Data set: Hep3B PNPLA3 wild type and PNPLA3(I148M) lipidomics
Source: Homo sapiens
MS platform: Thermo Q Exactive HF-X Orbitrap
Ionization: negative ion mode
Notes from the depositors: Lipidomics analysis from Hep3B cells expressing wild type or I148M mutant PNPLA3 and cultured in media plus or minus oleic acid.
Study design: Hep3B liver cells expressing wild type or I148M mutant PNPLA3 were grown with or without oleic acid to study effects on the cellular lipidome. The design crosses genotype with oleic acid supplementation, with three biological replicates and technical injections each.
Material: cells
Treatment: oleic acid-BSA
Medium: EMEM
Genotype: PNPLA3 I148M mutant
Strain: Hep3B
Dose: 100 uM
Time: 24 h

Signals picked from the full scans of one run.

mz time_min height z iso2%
921.7688 21.18 4.6e4 1 51
983.8291 21.21 7.3e4 1 -
429.1505 21.21 6.1e4 - -
251.0922 21.21 3.7e4 - -
905.7820 21.23 3.3e5 1 -
356.1439 21.24 4.8e4 - -
359.0709 21.26 7.9e4 - -
373.0497 21.26 4.6e4 - -
291.0336 21.26 3.5e4 - -
332.9220 21.27 1.3e5 - -
248.9362 21.27 7.4e4 - -
464.9549 21.27 4.4e4 - -
368.8895 21.27 3.8e4 - -
249.0323 21.29 1.8e5 - -
446.9059 21.29 1.6e5 - -
471.4042 21.29 5.2e4 - -
392.9561 21.29 4.5e4 - -
203.9405 21.29 4.1e4 - -
430.9283 21.29 4.0e4 - -
240.9284 21.29 3.9e4 - -
514.8930 21.30 1.1e5 - -
202.9391 21.30 6.2e4 - -
556.8806 21.30 6.2e4 - -
436.8770 21.30 3.9e4 - -
468.8965 21.31 1.2e5 - -
442.8941 21.31 1.1e5 - -
216.8793 21.31 9.7e4 - -
333.9379 21.31 8.1e4 - -
221.8785 21.31 7.6e4 - -
488.8934 21.31 4.0e4 - -
248.9741 21.33 3.3e5 - -
536.8840 21.33 1.6e5 - -
248.8919 21.33 1.2e5 - -
606.9471 21.33 6.8e4 - -
312.8882 21.33 5.0e4 - -
646.8567 21.33 4.3e4 - -
295.9517 21.33 4.2e4 - -
588.8978 21.34 1.8e5 - -
204.9400 21.34 9.0e4 - -
510.8816 21.34 7.9e4 - -
248.9796 21.34 6.9e4 - -
604.8717 21.34 6.7e4 - -
401.9255 21.34 6.3e4 - -
522.9146 21.34 5.7e4 - -
773.6417 21.34 3.8e4 - -
300.9020 21.34 3.8e4 - -
582.8805 21.36 7.0e4 - -
469.9133 21.36 5.0e4 - -
280.8983 21.36 4.7e4 - -
248.8838 21.38 7.5e4 - -
582.5312 21.38 5.3e4 - -
444.8913 21.38 4.4e4 - -
672.8597 21.38 4.2e4 - -
274.9766 21.39 2.0e5 - -
674.9343 21.39 6.2e4 - -
664.6699 21.39 5.3e4 - -
504.9365 21.40 3.0e5 - -
578.8690 21.40 7.8e4 - -
572.9245 21.40 5.9e4 - -
600.9302 21.40 4.2e4 - -
352.9880 21.42 4.3e4 - -
624.8686 21.42 4.2e4 - -
724.8729 21.43 5.6e4 - -
546.9267 21.43 4.4e4 - -
581.1380 21.43 3.7e4 - -
735.5819 21.45 1.9e5 1 39
640.9114 21.45 5.2e4 - -
597.5463 21.45 4.4e4 - -
839.6185 21.45 3.6e4 - -
813.5979 21.47 3.1e5 1 14
797.6029 21.47 1.4e5 1 -
244.9006 21.47 1.3e5 - -
762.6018 21.47 1.0e5 1 -
859.5878 21.47 9.7e4 1 -
793.6298 21.47 8.5e4 1 -
719.5863 21.47 6.8e4 - -
715.6133 21.47 6.6e4 1 -
553.5023 21.47 3.8e4 - -
742.9227 21.47 3.5e4 - -
777.6348 21.47 3.5e4 - -
294.9502 21.48 3.0e5 - -
521.9131 21.48 2.0e5 - -
656.8855 21.48 1.8e5 - -
702.5872 21.48 9.3e4 - -
473.2825 21.48 6.1e4 - -
843.5930 21.48 5.4e4 1 -
668.6269 21.48 5.1e4 - -
792.8602 21.48 4.6e4 - -
1007.8970 21.48 3.6e4 1 -
710.6498 21.50 8.6e4 - -
230.9314 21.50 7.1e4 - -
761.6051 21.50 4.4e4 - -
513.4331 21.50 3.6e4 - -
220.8772 21.52 1.3e5 - -
248.9696 21.52 7.5e4 - -
267.0100 21.54 1.6e5 - -
218.8776 21.54 6.9e4 - -
317.9512 21.54 6.6e4 - -
225.0074 21.54 5.6e4 - -
387.1025 21.54 4.6e4 - -
203.9285 21.54 4.1e4 - -
407.1685 21.56 6.0e4 - -
429.1506 21.56 4.3e4 - -
222.8779 21.57 1.6e5 - -
959.8283 21.57 1.0e5 1 -
266.9324 21.57 5.4e4 - -
248.9844 21.59 6.5e4 - -
248.9930 21.59 4.8e4 - -
396.9676 21.59 3.9e4 - -
248.8878 21.60 2.0e5 - -
248.9754 21.60 1.6e5 - -
400.9093 21.60 1.5e5 - -
581.5279 21.60 1.0e5 - -
248.9321 21.60 7.2e4 - -
569.5145 21.60 5.5e4 - -
265.9506 21.60 4.7e4 - -
206.9421 21.60 4.3e4 - -
369.9649 21.60 4.2e4 - -
300.9750 21.61 1.9e5 - -
536.8841 21.61 1.8e5 - -
286.0269 21.61 1.8e5 - -
249.0302 21.61 1.6e5 - -
296.8928 21.61 8.4e4 - -
214.4838 21.61 8.4e4 - -
430.0691 21.61 7.5e4 - -
727.6482 21.61 5.7e4 - -
640.9114 21.61 4.6e4 - -
291.0334 21.61 4.2e4 - -
637.5901 21.61 4.2e4 - -
300.9019 21.61 3.9e4 - -
557.5032 21.61 3.9e4 - -
506.9817 21.61 3.6e4 - -
248.7139 21.61 3.6e4 - -
374.9066 21.63 1.5e5 - -
204.9699 21.63 1.3e5 - -
639.5938 21.63 1.1e5 1 -
538.9595 21.63 1.1e5 - -
234.9293 21.63 9.2e4 - -
247.8197 21.63 8.9e4 - -
522.9145 21.63 8.3e4 - -
348.9539 21.63 6.8e4 - -
273.9804 21.63 6.6e4 - -
229.9055 21.63 6.4e4 - -
227.9815 21.63 6.3e4 - -
453.9259 21.63 4.2e4 - -
231.9853 21.63 4.0e4 - -
529.4713 21.63 3.6e4 - -
249.0357 21.64 1.4e5 - -
248.9798 21.64 9.5e4 - -
410.9513 21.64 7.4e4 - -
695.6550 21.64 6.5e4 - -
674.9344 21.64 5.7e4 - -
352.9879 21.64 4.8e4 - -
723.6857 21.64 4.7e4 - -
439.8882 21.64 4.3e4 - -
460.9435 21.64 3.9e4 - -
499.4355 21.66 2.6e5 1 -
735.5817 21.66 1.5e5 1 -
248.9482 21.66 1.5e5 - -
442.8939 21.66 1.1e5 - -
584.5336 21.66 9.1e4 - -
513.4514 21.66 8.8e4 - -
762.6016 21.66 8.5e4 1 -
667.6241 21.66 7.7e4 - -
546.9269 21.66 5.0e4 - -
364.8789 21.66 4.5e4 - -
570.5172 21.66 3.8e4 - -
650.8685 21.66 3.7e4 - -
274.9766 21.67 2.7e5 - -
521.9132 21.67 2.6e5 - -
813.5978 21.67 2.1e5 1 -
656.8853 21.67 1.8e5 - -
797.6026 21.67 1.0e5 - -
510.8810 21.67 7.9e4 - -
859.5873 21.67 6.7e4 - -
248.8926 21.67 6.5e4 - -
793.6290 21.67 6.4e4 - -
367.9606 21.67 6.1e4 - -
751.7167 21.67 3.8e4 - -
612.5643 21.69 7.4e4 - -
401.9254 21.69 6.5e4 - -
578.8688 21.69 6.4e4 - -
469.9129 21.69 5.7e4 - -
376.9036 21.69 5.0e4 - -
604.8719 21.69 4.8e4 - -
566.9026 21.69 3.8e4 - -
404.9292 21.75 6.4e4 - -
226.9658 21.76 1.1e5 - -
472.9170 21.76 3.8e4 - -
677.6816 21.84 1.3e5 1 -
649.6506 21.84 1.1e5 - -
454.4347 21.84 1.0e5 - -
635.6351 21.84 9.9e4 - -
559.4400 21.84 9.6e4 - -
747.7601 21.84 6.9e4 - -
329.2333 21.84 5.2e4 - -
830.5928 21.84 5.2e4 1 -
277.1446 21.84 5.0e4 - -
817.8379 21.84 4.8e4 1 -
569.4960 21.84 4.4e4 - -
643.5335 21.84 4.0e4 - -
469.4259 21.84 4.0e4 - -
845.8702 21.84 4.0e4 - -
493.4626 21.84 3.6e4 - -
241.9961 21.85 1.5e5 2 -
706.7173 21.85 6.6e4 - -
622.6229 21.85 5.4e4 - -
767.7500 21.85 3.9e4 1 -
248.9847 21.85 3.8e4 - -
532.9426 21.85 3.6e4 - -
691.6976 21.87 1.4e5 1 -
733.7448 21.87 1.1e5 - -
663.6664 21.87 9.8e4 - -
242.9946 21.87 7.2e4 - -
326.1875 21.87 4.6e4 - -
762.7790 21.87 4.3e4 - -
464.9549 21.87 3.7e4 - -
795.7811 21.87 3.6e4 1 -
311.1687 21.88 2.3e5 - -
719.7287 21.88 9.6e4 - -
773.6435 21.88 7.4e4 1 -
804.5766 21.88 5.3e4 - -
608.6072 21.88 4.8e4 - -
831.8536 21.88 3.6e4 1 -
1013.8752 21.90 1.6e5 1 -
334.9973 21.91 1.9e5 1 -
306.9190 21.91 1.8e5 - -
514.8931 21.91 9.9e4 - -
308.9162 21.91 5.7e4 - -
396.9676 21.91 4.1e4 - -
328.9804 21.91 3.7e4 - -
402.9847 21.93 2.0e5 - -
470.9720 21.93 1.4e5 - -
436.9495 21.93 9.6e4 - -
333.9380 21.93 8.1e4 - -
582.8804 21.93 6.4e4 - -
392.9561 21.93 5.6e4 - -
439.8884 21.93 4.5e4 - -
554.9333 21.93 3.6e4 - -
374.9066 21.94 1.5e5 - -
286.0269 21.94 1.2e5 - -
204.9700 21.94 1.1e5 - -
296.8929 21.94 8.3e4 - -
250.1086 21.94 7.9e4 - -
430.0692 21.94 7.6e4 - -
247.8197 21.94 7.1e4 - -
407.1688 21.94 6.5e4 - -
359.0708 21.94 6.4e4 - -
265.9506 21.94 4.4e4 - -
488.8931 21.94 4.3e4 - -
506.9818 21.94 4.3e4 - -
269.2123 21.94 4.1e4 - -
460.9434 21.94 3.8e4 - -
512.8788 21.94 3.7e4 - -
348.9541 21.96 6.2e4 - -
352.9879 21.96 4.5e4 - -
373.0500 21.96 4.0e4 - -
530.8670 21.96 3.7e4 - -
248.8848 21.97 1.3e5 - -
538.9596 21.97 1.2e5 1 -
503.9357 21.97 4.3e4 - -
510.8815 21.99 1.2e5 - -
317.9650 21.99 3.7e4 - -
458.8679 21.99 3.7e4 - -
214.4841 22.00 6.8e4 - -
504.9364 22.02 3.2e5 - -
536.8840 22.02 1.8e5 - -
249.0322 22.02 1.3e5 - -
578.8688 22.02 8.2e4 - -
248.9406 22.02 5.8e4 - -
369.9649 22.02 3.9e4 - -
521.9132 22.03 2.4e5 1 -
249.0286 22.03 8.6e4 - -
364.8793 22.03 5.9e4 - -
274.9767 22.05 2.1e5 - -
248.8913 22.05 9.7e4 - -
645.1504 22.05 4.6e4 - -
556.8809 22.05 4.3e4 - -
542.4867 22.05 3.7e4 - -
297.0592 22.05 3.6e4 - -
410.9515 22.06 6.4e4 - -
650.8682 22.06 4.1e4 - -
367.9607 22.08 5.2e4 - -
597.5472 22.08 5.1e4 - -
715.6132 22.09 8.4e4 - -
214.4797 22.09 6.1e4 - -
546.9267 22.09 4.3e4 - -
688.9575 22.09 3.6e4 - -
794.6328 22.12 7.9e4 - -
742.6322 22.12 3.8e4 - -
717.6116 22.14 3.8e4 - -
1017.8372 22.14 3.7e4 - -
657.4743 22.15 3.9e4 - -
716.6168 22.15 3.7e4 - -
762.6012 22.17 1.5e5 1 13
777.6344 22.17 5.0e4 1 -
649.5101 22.17 4.7e4 1 -
859.5876 22.18 1.8e5 1 24
793.6294 22.18 1.7e5 - -
843.5931 22.18 8.5e4 - -
769.5706 22.18 6.7e4 1 -
839.6189 22.18 5.3e4 1 -
811.5818 22.20 4.7e4 - -
580.8666 22.23 4.0e4 - -
511.4733 22.24 8.6e4 - -
539.5050 22.24 6.3e4 - -
845.8701 22.24 5.0e4 - -
595.5679 22.24 4.4e4 - -
873.9014 22.24 3.8e4 - -
495.4784 22.26 2.8e5 - -
537.5254 22.26 2.6e5 1 -
425.4001 22.26 2.5e5 - -
523.5096 22.26 2.3e5 1 9
484.9999 22.26 2.1e5 1 39
565.5568 22.26 2.0e5 1 -
551.5410 22.26 1.7e5 1 -
411.3845 22.26 1.5e5 - -
593.5882 22.26 1.4e5 1 -
607.6036 22.26 1.3e5 - -
621.6194 22.26 1.2e5 1 -
733.7446 22.26 1.2e5 1 -
705.7131 22.26 1.2e5 - -
446.9058 22.26 1.2e5 - -
649.6504 22.26 1.0e5 1 -
719.7293 22.26 1.0e5 1 -
761.7756 22.26 1.0e5 1 -
455.4107 22.26 9.7e4 1 -
635.6353 22.26 9.2e4 - -
498.1532 22.26 8.6e4 - -
297.1529 22.26 8.4e4 - -
242.9944 22.26 7.7e4 - -
747.7592 22.26 7.5e4 1 -
580.5757 22.26 7.0e4 - -
218.8776 22.26 6.4e4 - -
775.7915 22.26 6.2e4 - -
804.5757 22.26 6.2e4 - -
587.4714 22.26 6.1e4 - -
789.8071 22.26 5.7e4 1 -
817.8387 22.26 5.3e4 1 -
831.8539 22.26 4.7e4 1 -
465.4311 22.26 4.3e4 - -
823.8130 22.26 4.0e4 - -
355.3220 22.26 4.0e4 - -
1013.8780 22.26 3.8e4 - -
804.8261 22.26 3.6e4 - -
527.4497 22.26 3.6e4 - -
509.4939 22.27 3.3e5 - -
306.9191 22.27 2.1e5 - -
241.9961 22.27 1.9e5 2 -
378.9183 22.27 1.8e5 - -
325.1842 22.27 1.8e5 - -
334.9973 22.27 1.6e5 - -
483.4419 22.27 1.2e5 1 -
339.1999 22.27 1.1e5 1 -
606.9475 22.27 7.8e4 - -
525.4709 22.27 4.9e4 - -
265.9507 22.27 4.9e4 - -
469.4261 22.27 4.7e4 - -
312.1720 22.27 4.7e4 - -
615.5027 22.27 4.6e4 - -
664.6698 22.27 4.6e4 - -
444.8910 22.27 4.4e4 - -
464.9551 22.27 4.3e4 - -
521.4938 22.27 3.7e4 - -
569.4948 22.27 3.6e4 - -
442.8941 22.29 1.3e5 - -
401.9254 22.29 6.8e4 - -
362.9408 22.29 5.4e4 - -
376.9037 22.29 4.5e4 - -
214.4797 22.31 6.6e4 - -
280.8983 22.31 6.2e4 - -
203.9285 22.31 4.7e4 - -
640.9115 22.32 5.9e4 - -
248.9844 22.32 4.6e4 - -
248.9319 22.32 4.1e4 - -
248.8847 22.35 8.1e4 - -
273.9805 22.35 6.0e4 - -
637.5902 22.35 5.3e4 - -
229.9056 22.36 5.7e4 - -
469.9131 22.38 5.2e4 - -
249.0286 22.39 6.9e4 - -
250.1086 22.39 6.0e4 - -
295.9513 22.39 5.2e4 - -
271.2280 22.39 4.8e4 - -
248.9760 22.41 6.9e4 - -
249.0321 22.42 1.1e5 - -
646.8566 22.42 8.4e4 - -
674.9344 22.42 8.1e4 - -
248.9692 22.42 6.3e4 - -
528.9309 22.42 4.2e4 - -
714.8442 22.42 4.1e4 - -
248.9363 22.42 3.9e4 - -
782.8325 22.42 3.8e4 - -
566.9014 22.42 3.7e4 - -
249.0355 22.44 8.6e4 - -
572.9245 22.44 6.5e4 - -
248.9798 22.44 4.8e4 - -
214.4835 22.45 6.4e4 - -
751.7171 22.50 4.1e4 - -
473.2826 22.54 6.1e4 1 -
